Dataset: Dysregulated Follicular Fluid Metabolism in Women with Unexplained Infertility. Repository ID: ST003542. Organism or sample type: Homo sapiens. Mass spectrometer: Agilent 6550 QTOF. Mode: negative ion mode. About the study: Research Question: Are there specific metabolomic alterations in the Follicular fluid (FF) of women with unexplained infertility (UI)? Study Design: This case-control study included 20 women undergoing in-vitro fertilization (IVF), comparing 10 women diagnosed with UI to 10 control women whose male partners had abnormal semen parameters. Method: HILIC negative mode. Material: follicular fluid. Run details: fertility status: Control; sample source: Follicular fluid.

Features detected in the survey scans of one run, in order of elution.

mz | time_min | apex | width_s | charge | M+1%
532.3016 | 11.97 | 2.5e2 | 6 | - | -
385.1654 | 12.01 | 1.0e3 | 40 | - | -
215.0553 | 12.01 | 8.0e2 | 93 | - | -
364.1264 | 12.01 | 6.1e2 | 53 | - | -
635.0511 | 12.01 | 4.2e2 | 12 | - | -
483.1444 | 12.01 | 3.1e2 | 6 | - | -
254.9886 | 12.02 | 1.1e3 | 27 | - | -
206.9882 | 12.06 | 1.1e3 | 8 | - | -
120.9904 | 12.06 | 9.9e2 | 39 | - | -
698.2592 | 12.06 | 8.9e2 | 17 | - | -
293.1767 | 12.06 | 7.9e2 | 20 | - | -
299.1503 | 12.06 | 6.6e2 | 12 | - | -
352.9941 | 12.06 | 6.1e2 | 7 | - | -
134.0192 | 12.06 | 6.0e2 | 27 | - | -
432.9922 | 12.06 | 5.5e2 | 12 | - | -
100.0112 | 12.06 | 2.9e2 | 11 | - | -
353.1982 | 12.08 | 8.7e2 | 61 | - | -
343.0049 | 12.08 | 5.9e2 | 13 | - | -
371.0971 | 12.08 | 5.0e2 | 24 | - | -
109.0292 | 12.08 | 4.0e2 | 15 | - | -
600.2827 | 12.09 | 1.2e3 | 24 | - | -
144.9911 | 12.09 | 1.1e3 | 38 | - | -
118.0285 | 12.09 | 9.3e2 | 71 | - | -
317.0020 | 12.09 | 9.0e2 | 18 | - | -
263.0075 | 12.09 | 8.0e2 | 6 | - | -
592.3005 | 12.09 | 7.7e2 | 35 | - | -
241.0094 | 12.09 | 7.4e2 | 10 | - | -
324.9913 | 12.09 | 6.7e2 | 8 | - | -
248.0593 | 12.09 | 6.0e2 | 24 | - | -
365.0183 | 12.09 | 5.6e2 | 10 | - | -
158.9873 | 12.09 | 5.4e2 | 23 | - | -
156.8658 | 12.09 | 3.9e2 | 8 | - | -
530.3000 | 12.11 | 8.5e2 | 40 | - | -
305.0228 | 12.11 | 8.2e2 | 10 | - | -
330.9996 | 12.11 | 7.0e2 | 21 | - | -
542.3358 | 12.11 | 5.7e2 | 39 | - | -
122.0249 | 12.11 | 4.8e2 | 40 | - | -
238.0494 | 12.11 | 4.8e2 | 20 | - | -
102.9994 | 12.11 | 4.3e2 | 11 | - | -
590.3420 | 12.11 | 4.2e2 | 13 | - | -
